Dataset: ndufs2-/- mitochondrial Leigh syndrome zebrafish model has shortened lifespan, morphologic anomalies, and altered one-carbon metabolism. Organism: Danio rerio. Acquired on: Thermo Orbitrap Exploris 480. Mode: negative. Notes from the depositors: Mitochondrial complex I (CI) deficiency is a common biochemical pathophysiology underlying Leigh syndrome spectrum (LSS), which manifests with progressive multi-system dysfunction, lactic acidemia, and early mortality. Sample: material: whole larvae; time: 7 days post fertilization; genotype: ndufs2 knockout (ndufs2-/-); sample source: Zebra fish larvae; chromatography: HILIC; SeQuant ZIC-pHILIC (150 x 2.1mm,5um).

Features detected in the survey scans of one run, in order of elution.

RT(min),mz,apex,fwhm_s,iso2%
6.45,82.030,2.3e5,13,-
6.45,212.034,2.3e5,11,-
6.45,253.118,2.1e5,11,-
6.45,136.052,2.0e5,16,-
6.45,386.121,1.9e5,14,-
6.45,167.036,1.7e5,23,-
6.45,112.041,1.5e5,13,-
6.47,259.069,8.2e5,10,-
6.47,175.025,5.4e5,7,-
6.47,153.087,4.1e5,20,-
6.47,135.032,2.6e5,39,-
6.47,137.025,2.3e5,11,-
6.47,1104.271,2.2e5,21,-
6.50,124.992,2.1e6,7,-
6.50,294.051,3.5e5,23,-
6.50,257.240,2.4e5,13,-
6.50,453.092,2.4e5,24,-
6.50,123.902,2.2e5,11,-
6.52,635.202,3.6e5,6,-
6.52,389.292,2.7e5,40,-
6.52,168.078,2.0e5,10,-
6.52,155.072,2.0e5,9,-
6.52,299.260,1.7e5,10,-
6.55,203.057,1.9e6,24,-
6.55,302.053,1.6e5,13,-
6.55,927.193,1.5e5,9,-
6.57,284.268,2.4e6,47,-
6.57,155.002,2.0e6,7,-
6.57,254.032,6.5e5,7,-
6.57,218.055,6.3e5,14,-
6.57,473.094,2.9e5,14,-
6.57,199.134,2.5e5,50,-
6.57,489.068,2.0e5,19,-
6.57,301.141,2.0e5,10,-
6.57,234.029,1.8e5,9,-
6.59,256.237,2.0e6,51,-
6.59,191.020,1.2e6,6,-
6.59,300.059,3.2e5,13,-
6.59,347.098,3.2e5,9,-
6.59,256.029,2.4e5,13,-
6.59,270.006,1.8e5,11,-
6.62,388.101,6.0e5,20,-
6.62,201.125,4.3e5,10,-
6.62,166.037,3.3e5,10,-
6.62,169.099,2.2e5,11,-
6.62,316.033,2.2e5,24,-
6.64,203.057,2.2e6,11,-
6.64,208.986,7.4e5,11,-
6.64,164.072,7.3e5,64,-
6.64,256.060,5.8e5,6,-
6.64,180.067,4.2e5,10,-
6.64,280.087,3.8e5,23,-
6.66,236.993,1.7e5,23,-
6.66,112.988,1.5e5,10,-
6.66,258.183,1.5e5,16,-
6.69,278.045,3.2e5,11,-
6.69,343.073,3.0e5,17,-
6.69,283.029,2.3e5,20,-
6.69,185.011,1.7e5,26,-
6.71,156.991,2.2e6,11,-
6.71,129.020,1.6e6,21,-
6.71,256.060,9.3e5,11,31
6.71,147.050,5.5e5,9,-
6.71,173.082,2.1e5,30,-
6.71,176.982,1.5e5,17,-
6.74,217.004,2.3e6,24,-
6.74,101.025,1.6e6,36,-
6.74,184.011,1.4e6,20,13
6.74,126.020,4.1e5,13,-
6.74,439.221,3.5e5,11,-
6.74,239.040,2.2e5,10,-
6.74,114.031,2.2e5,11,-
6.76,116.036,1.2e6,14,-
6.76,220.120,1.0e6,10,-
6.76,144.031,7.2e5,13,-
6.76,187.109,7.1e5,11,-
6.76,127.002,2.7e5,21,-
6.76,199.073,2.2e5,13,-
6.76,97.005,1.7e5,13,-
6.76,203.104,1.7e5,9,-
6.78,338.074,5.9e5,21,-
6.78,399.129,1.7e5,9,-
6.78,459.140,1.6e5,11,-
6.78,360.093,1.5e5,10,-
6.81,256.237,2.0e6,29,-
6.81,259.131,1.9e6,10,-
6.81,262.070,1.3e6,13,-
6.81,256.095,8.2e5,9,-
6.81,426.110,6.4e5,9,-
6.81,202.027,6.0e5,26,-
6.81,203.068,5.1e5,13,-
6.81,421.079,4.2e5,11,-
6.81,201.114,4.1e5,11,-
6.81,104.036,3.4e5,34,-
6.81,322.079,2.8e5,13,-
6.81,189.089,2.7e5,9,-
6.81,341.173,2.3e5,9,-
6.81,349.102,2.2e5,9,-
6.81,171.020,2.2e5,51,-
6.81,240.023,1.8e5,11,-
